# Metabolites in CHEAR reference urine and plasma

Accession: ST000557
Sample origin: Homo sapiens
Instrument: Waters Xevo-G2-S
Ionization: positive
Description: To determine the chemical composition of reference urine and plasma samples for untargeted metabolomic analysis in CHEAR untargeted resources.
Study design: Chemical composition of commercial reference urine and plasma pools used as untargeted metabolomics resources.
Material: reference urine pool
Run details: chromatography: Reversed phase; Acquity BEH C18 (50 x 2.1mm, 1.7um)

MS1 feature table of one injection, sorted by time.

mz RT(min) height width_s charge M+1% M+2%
253.064 0.42 5.9e2 8 - - -
356.954 0.42 5.6e2 8 - - -
174.120 0.42 4.9e2 7 - - -
296.048 0.42 3.9e2 16 - - -
492.888 0.42 2.6e2 7 - - -
585.051 0.42 2.0e2 19 - - -
230.163 0.43 4.4e2 11 - - -
201.120 0.43 3.6e2 11 - - -
254.065 0.43 3.4e2 8 - - -
170.097 0.43 2.6e2 6 - - -
130.106 0.45 1.5e3 9 - - -
162.111 0.45 1.2e3 8 - - -
291.019 0.45 5.6e2 7 - - -
292.017 0.45 4.2e2 14 - - -
137.073 0.45 3.5e2 5 - - -
156.048 0.45 3.1e2 5 - - -
143.068 0.45 2.5e2 9 - - -
219.033 0.45 2.3e2 12 - - -
153.070 0.47 6.0e2 9 - - -
143.058 0.47 5.1e2 11 - - -
171.150 0.47 4.9e2 7 - - -
201.034 0.48 8.9e2 11 - - -
312.007 0.48 8.3e2 22 - - -
237.047 0.48 7.9e2 10 - - -
141.070 0.48 5.4e2 7 - - -
223.021 0.48 3.1e2 7 - - -
112.021 0.48 2.3e2 12 - - -
276.042 0.48 2.3e2 8 - - -
296.034 0.50 9.2e2 18 - - -
222.023 0.50 8.8e2 9 - - -
171.071 0.50 3.2e2 9 - - -
146.061 0.52 7.5e2 13 - - -
223.007 0.52 3.1e2 9 - - -
365.114 0.52 2.3e2 7 - - -
280.096 0.53 6.3e2 7 - - -
230.156 0.53 5.1e2 11 - - -
203.053 0.53 4.2e2 7 - - -
337.098 0.53 4.1e2 4 - - -
130.065 0.55 1.4e3 13 - - -
253.013 0.55 1.1e3 12 - - -
236.992 0.55 6.6e2 8 - - -
292.011 0.55 4.6e2 13 - - -
189.973 0.55 3.2e2 7 - - -
184.057 0.55 2.6e2 9 - - -
160.085 0.57 9.3e2 12 - - -
171.148 0.57 3.0e2 8 - - -
280.084 0.57 2.6e2 8 - - -
100.080 0.57 2.3e2 8 - - -
275.045 0.58 7.2e2 9 - - -
100.076 0.58 4.9e2 7 - - -
157.079 0.58 2.8e2 16 - - -
217.108 0.58 2.0e2 12 - - -
160.094 0.60 7.3e2 7 - - -
202.050 0.60 3.8e2 12 - - -
152.072 0.60 3.2e2 8 - - -
275.053 0.62 9.6e2 28 1 27 -
215.009 0.62 8.1e2 4 - - -
239.055 0.62 4.1e2 11 - - -
253.061 0.62 3.9e2 12 - - -
187.033 0.62 2.7e2 9 - - -
242.925 0.62 2.4e2 7 - - -
151.063 0.62 1.8e2 11 - - -
141.067 0.64 1.0e3 24 - - -
253.076 0.64 7.3e2 16 - - -
291.014 0.64 4.9e2 7 - - -
275.039 0.64 3.2e2 8 - - -
301.076 0.64 3.0e2 9 - - -
222.112 0.64 2.6e2 5 - - -
149.058 0.64 2.4e2 16 - - -
141.064 0.66 1.2e3 10 - - -
292.022 0.66 8.0e2 13 - - -
174.112 0.66 4.2e2 5 - - -
112.896 0.66 3.1e2 26 - - -
292.038 0.66 2.1e2 7 - - -
172.964 0.66 2.1e2 6 - - -
229.134 0.67 1.0e3 6 - - -
143.004 0.67 8.9e2 13 - - -
254.065 0.67 4.3e2 13 - - -
203.040 0.67 4.2e2 8 - - -
168.064 0.67 2.3e2 11 - - -
143.080 0.67 1.6e2 7 - - -
240.974 0.69 3.7e2 6 - - -
291.041 0.69 3.4e2 12 - - -
253.003 0.69 3.2e2 7 - - -
202.042 0.69 2.5e2 6 - - -
200.115 0.71 6.2e2 4 - - -
239.066 0.71 5.7e2 10 - - -
276.050 0.71 4.1e2 9 - - -
237.057 0.71 3.5e2 21 - - -
160.132 0.71 2.8e2 10 - - -
280.105 0.71 2.8e2 7 - - -
114.070 0.72 9.6e2 8 - - -
142.998 0.72 7.9e2 13 - - -
255.940 0.72 2.9e2 10 - - -
296.033 0.74 1.3e3 5 - - -
237.042 0.74 8.2e2 24 - - -
140.068 0.74 3.1e2 11 - - -
112.021 0.76 3.2e2 10 - - -
337.114 0.76 2.7e2 8 - - -
338.102 0.76 1.6e2 9 - - -
182.985 0.78 9.7e2 8 - - -
184.037 0.78 4.2e2 9 - - -
245.068 0.78 2.9e2 9 - - -
141.061 0.79 5.4e2 10 - - -
350.080 0.81 5.7e2 6 - - -
174.118 0.81 4.6e2 14 - - -
175.970 0.81 3.3e2 8 - - -
172.955 0.81 3.2e2 19 - - -
291.029 0.83 8.7e2 24 - - -
194.119 0.83 7.4e2 11 - - -
327.987 0.83 4.4e2 7 - - -
215.010 0.83 2.0e2 6 - - -
153.065 0.84 1.5e3 21 - - -
184.028 0.84 8.8e2 16 - - -
223.006 0.84 4.3e2 13 - - -
296.020 0.84 4.0e2 9 - - -
255.949 0.84 2.9e2 16 - - -
279.119 0.84 2.5e2 6 - - -
253.060 0.86 3.9e2 8 - - -
140.072 0.86 3.7e2 8 - - -
301.067 0.86 2.4e2 6 - - -
142.953 0.86 2.0e2 11 - - -
105.114 0.86 1.2e2 9 - - -
259.028 0.88 5.6e2 9 - - -
222.016 0.89 6.5e2 16 - - -
365.128 0.89 5.0e2 12 - - -
157.080 0.89 3.4e2 6 - - -
296.013 0.89 3.0e2 15 - - -
171.149 0.89 2.8e2 10 - - -
291.037 0.89 2.7e2 9 - - -
125.989 0.91 1.2e3 5 - - -
292.036 0.91 5.2e2 12 - - -
156.040 0.91 3.7e2 24 - - -
218.990 0.91 3.2e2 11 - - -
312.022 0.91 2.2e2 11 - - -
145.078 0.91 2.0e2 11 - - -
259.024 0.93 4.0e2 10 - - -
112.020 0.93 3.8e2 8 - - -
556.279 0.93 2.7e2 7 - - -
297.041 0.93 1.7e2 8 - - -
253.069 0.94 1.3e3 29 - - -
297.032 0.94 2.4e2 11 - - -
569.070 0.94 1.7e2 17 - - -
239.061 0.97 8.0e2 18 - - -
90.527 0.97 6.0e2 5 - - -
556.267 0.97 4.5e2 9 - - -
239.074 0.97 3.6e2 11 - - -
245.071 0.97 3.2e2 18 - - -
170.071 0.97 2.7e2 14 - - -
275.049 0.98 1.1e3 26 - - -
182.982 0.98 9.6e2 9 - - -
143.061 0.98 4.5e2 9 - - -
157.084 0.98 4.0e2 8 - - -
259.037 0.98 3.9e2 7 - - -
156.046 0.98 3.8e2 20 - - -
186.020 0.98 1.8e2 9 - - -
275.038 1.00 3.7e2 9 - - -
172.951 1.02 3.7e2 9 - - -
255.944 1.02 3.3e2 9 - - -
152.070 1.03 8.0e2 7 - - -
223.969 1.03 3.6e2 14 - - -
245.081 1.03 2.2e2 8 - - -
167.009 1.05 8.9e2 9 - - -
223.019 1.05 6.3e2 12 - - -
182.976 1.05 4.6e2 6 - - -
200.116 1.05 4.1e2 6 - - -
292.012 1.05 3.3e2 7 - - -
350.072 1.05 3.3e2 8 - - -
585.043 1.05 1.9e2 17 - - -
139.989 1.05 1.9e2 12 - - -
258.900 1.07 3.1e2 17 - - -
144.997 1.07 2.3e2 11 - - -
365.100 1.08 2.4e2 26 - - -
276.062 1.08 2.1e2 9 - - -
137.988 1.10 1.4e3 24 - - -
158.960 1.10 1.2e3 22 - - -
141.959 1.10 8.5e2 10 - - -
160.078 1.10 3.3e2 8 - - -
187.033 1.10 3.2e2 21 - - -
337.095 1.12 7.0e2 9 - - -
140.066 1.12 4.7e2 37 - - -
311.988 1.12 2.6e2 6 - - -
144.992 1.12 2.6e2 13 - - -
158.004 1.12 2.2e2 7 - - -
229.152 1.14 1.2e3 10 - - -
229.164 1.14 4.4e2 14 - - -
146.054 1.14 3.9e2 11 - - -
296.046 1.14 3.7e2 8 - - -
229.139 1.15 1.4e3 25 - - -
158.965 1.15 1.0e3 8 - - -
186.957 1.15 6.5e2 22 - - -
276.040 1.15 6.4e2 10 - - -
223.959 1.15 5.4e2 6 - - -
167.057 1.15 4.6e2 8 - - -
236.938 1.15 2.8e2 11 - - -
130.964 1.15 2.8e2 7 - - -
164.929 1.15 1.2e2 8 - - -
146.061 1.17 8.7e2 5 - - -
292.025 1.17 6.7e2 6 - - -
158.955 1.17 5.8e2 6 - - -
547.097 1.17 1.5e2 12 - - -
182.986 1.19 1.2e3 36 - - -
275.055 1.19 9.8e2 27 - - -
253.065 1.19 7.3e2 6 - - -
152.066 1.19 5.8e2 9 - - -
237.058 1.19 3.2e2 19 - - -
102.033 1.20 4.0e2 3 - - -
345.130 1.20 2.6e2 8 - - -
279.080 1.24 1.1e3 9 - - -
223.011 1.24 6.0e2 11 - - -
157.079 1.24 2.7e2 10 - - -
312.005 1.25 9.0e2 10 - - -
280.099 1.25 7.7e2 8 - - -
259.029 1.25 4.8e2 9 - - -
114.068 1.25 3.9e2 5 - - -
140.076 1.25 2.9e2 9 - - -
171.988 1.25 2.7e2 7 - - -
170.043 1.25 2.2e2 7 - - -
167.007 1.28 9.0e2 10 - - -
81.519 1.28 4.4e2 8 - - -
223.024 1.28 4.1e2 12 - - -
365.134 1.28 3.8e2 10 - - -
186.948 1.29 2.9e2 17 - - -
236.071 1.29 2.9e2 14 - - -
239.049 1.29 2.8e2 10 - - -
153.069 1.29 2.6e2 5 - - -
144.065 1.29 2.5e2 10 - - -
146.059 1.31 7.8e2 6 - - -
328.099 1.31 6.1e2 12 - - -
345.123 1.31 5.1e2 5 - - -
270.024 1.33 3.4e2 11 - - -
312.023 1.33 2.0e2 6 - - -
379.996 1.33 1.9e2 8 - - -
194.116 1.34 1.3e3 34 - - -
178.120 1.34 1.1e3 13 - - -
292.013 1.34 4.4e2 10 - - -
100.075 1.34 4.3e2 12 - - -
172.955 1.34 4.1e2 17 - - -
585.055 1.34 2.0e2 5 - - -
275.050 1.36 9.7e2 12 - - -
337.099 1.36 6.3e2 11 - - -
144.102 1.36 6.1e2 19 - - -
141.063 1.36 3.8e2 8 - - -
167.060 1.36 2.5e2 6 - - -
289.019 1.36 2.0e2 7 - - -
158.962 1.38 1.3e3 12 - - -
523.092 1.38 1.2e3 7 - - -
182.983 1.38 1.1e3 11 - - -
167.022 1.38 5.9e2 10 - - -
327.981 1.38 5.5e2 13 - - -
223.016 1.38 5.0e2 7 - - -
100.079 1.38 3.0e2 10 - - -
113.022 1.38 2.8e2 10 - - -
275.038 1.39 5.3e2 10 - - -
200.124 1.39 4.8e2 11 - - -
171.150 1.39 4.1e2 13 - - -
141.961 1.39 3.3e2 7 - - -
137.988 1.41 1.5e3 17 - - -
200.118 1.41 7.8e2 16 - - -
270.030 1.41 6.7e2 7 - - -
146.059 1.41 6.3e2 6 - - -
443.138 1.41 3.2e2 9 - - -
202.049 1.41 2.4e2 9 - - -
143.060 1.43 8.9e2 16 - - -
114.065 1.43 4.0e2 7 - - -
232.151 1.43 2.3e2 8 - - -
420.148 1.44 9.4e2 14 - - -
291.024 1.44 6.8e2 6 - - -
270.042 1.44 6.7e2 10 - - -
545.079 1.44 5.0e2 10 - - -
192.025 1.44 4.7e2 5 - - -
122.097 1.44 4.2e2 9 - - -
524.080 1.44 3.6e2 11 - - -
222.024 1.46 9.1e2 35 - - -
239.068 1.46 6.1e2 12 - - -
139.081 1.46 5.3e2 7 - - -
200.113 1.46 4.4e2 10 - - -
113.026 1.46 4.1e2 4 - - -
420.127 1.46 4.0e2 13 - - -
523.109 1.48 1.1e3 8 - - -
502.081 1.48 7.2e2 13 - - -
523.057 1.48 2.9e2 10 - - -
443.153 1.48 2.8e2 6 - - -
170.045 1.50 4.5e2 11 - - -
271.034 1.51 9.6e2 16 - - -
296.017 1.51 7.4e2 26 - - -
487.088 1.51 2.9e2 4 - - -
525.089 1.53 7.9e2 7 - - -
753.205 1.53 6.9e2 10 - - -
774.147 1.53 6.8e2 9 - - -
279.030 1.53 4.7e2 9 - - -
547.082 1.55 8.8e2 6 - - -
777.172 1.55 8.6e2 6 - - -
582.092 1.55 7.8e2 6 - - -
250.050 1.55 7.8e2 9 - - -
879.659 1.55 6.8e2 9 2 117 -
906.680 1.55 6.4e2 17 - - -
898.689 1.55 6.3e2 10 2 92 -
1007.306 1.55 6.0e2 5 - - -
541.058 1.55 4.5e2 8 - - -
1089.245 1.56 1.2e3 17 - - -
891.722 1.56 8.0e2 6 - - -
1013.228 1.56 6.6e2 13 - - -
1173.007 1.56 5.6e2 11 - - -
792.131 1.56 5.4e2 5 - - -
907.166 1.56 3.8e2 6 - - -
1043.182 1.56 2.8e2 13 - - -
753.179 1.58 1.4e3 6 - - -
236.027 1.58 1.2e3 9 - - -
879.215 1.58 9.1e2 18 - - -
514.117 1.58 7.3e2 7 - - -
1005.591 1.58 7.0e2 8 - - -
170.096 1.58 6.3e2 20 - - -
773.143 1.58 6.1e2 8 - - -
1173.668 1.58 5.8e2 8 - - -
1017.241 1.58 5.1e2 5 - - -
881.758 1.58 4.6e2 7 - - -
929.543 1.58 4.5e2 8 - - -
1180.916 1.58 4.1e2 10 - - -
929.871 1.58 3.8e2 6 - - -
1012.563 1.58 3.5e2 6 - - -
1173.596 1.60 1.2e3 7 - - -
1173.626 1.60 1.0e3 18 - - -
1131.292 1.60 1.0e3 6 1 61 -
757.152 1.60 1.0e3 11 - - -
1088.929 1.60 9.6e2 14 - - -
755.738 1.60 8.7e2 14 - - -
640.168 1.60 8.3e2 5 - - -
1132.250 1.60 8.1e2 25 - - -
250.060 1.60 5.6e2 11 - - -
1004.206 1.60 5.5e2 9 - - -
773.159 1.60 5.4e2 10 - - -
1006.799 1.60 4.7e2 6 - - -
784.125 1.60 4.6e2 8 1 71 -
1107.905 1.60 4.4e2 8 - - -
753.167 1.62 1.5e3 13 - - -
504.113 1.62 1.4e3 10 - - -
156.079 1.62 1.0e3 14 - - -
628.620 1.62 1.0e3 10 - - -
115.058 1.62 9.0e2 11 - - -
629.635 1.62 8.4e2 18 - - -
126.046 1.62 7.9e2 13 - - -
1004.250 1.62 7.6e2 17 - - -
1090.318 1.62 6.4e2 9 - - -
1007.743 1.62 6.1e2 6 2 174 -
1018.234 1.62 5.8e2 11 - - -
1005.672 1.62 5.7e2 6 - - -
758.209 1.62 4.6e2 9 - - -
879.253 1.62 3.5e2 6 - - -
1130.827 1.62 3.3e2 6 - - -
1173.262 1.64 1.5e3 14 - - -
1090.283 1.64 1.0e3 6 - - -
1173.938 1.64 9.6e2 7 - - -
755.635 1.64 8.3e2 7 - - -
639.621 1.64 7.9e2 10 - - -
296.044 1.64 7.8e2 9 - - -
1172.612 1.64 7.5e2 7 - - -
585.037 1.64 7.5e2 23 - - -
880.662 1.64 6.6e2 8 2 111 -
1095.614 1.64 6.3e2 9 - - -
1178.939 1.64 5.8e2 9 - - -
1005.854 1.64 4.5e2 5 - - -
756.657 1.64 4.3e2 7 - - -
1186.274 1.64 3.3e2 6 - - -
1131.268 1.65 1.5e3 12 2 79 -
891.698 1.65 9.7e2 8 - - -
1173.322 1.65 9.6e2 8 - - -
891.216 1.65 9.5e2 8 - - -
1090.592 1.65 9.3e2 10 - - -
1132.778 1.65 7.3e2 24 - - -
890.732 1.65 7.2e2 9 - - -
1131.823 1.65 6.9e2 14 - - -
172.077 1.65 6.1e2 17 - - -
781.646 1.65 5.1e2 12 - - -
1008.199 1.65 5.1e2 7 - - -
1096.239 1.65 4.9e2 14 3 120 -
522.117 1.65 4.2e2 10 - - -
765.152 1.67 1.5e3 21 - - -
145.066 1.67 1.5e3 26 - - -
1089.275 1.67 1.1e3 6 3 154 -
1173.285 1.67 1.1e3 16 1 73 -
777.158 1.67 9.9e2 8 - - -
1027.230 1.67 7.0e2 12 - - -
1180.608 1.67 6.5e2 26 - - -
1090.562 1.67 5.9e2 12 - - -
274.994 1.67 5.6e2 6 - - -
774.167 1.67 5.5e2 11 - - -
1178.959 1.67 5.2e2 12 - - -
514.618 1.67 4.3e2 10 - - -
878.656 1.67 3.8e2 10 - - -
758.158 1.67 3.1e2 8 - - -
640.640 1.69 1.2e3 10 - - -
1089.911 1.69 1.0e3 12 - - -
766.683 1.69 9.4e2 10 - - -
881.697 1.69 9.2e2 10 - - -
1005.917 1.69 8.6e2 18 - - -
1006.706 1.69 8.0e2 14 - - -
879.190 1.69 7.0e2 16 - - -
327.968 1.69 6.0e2 21 - - -
765.129 1.69 5.7e2 12 - - -
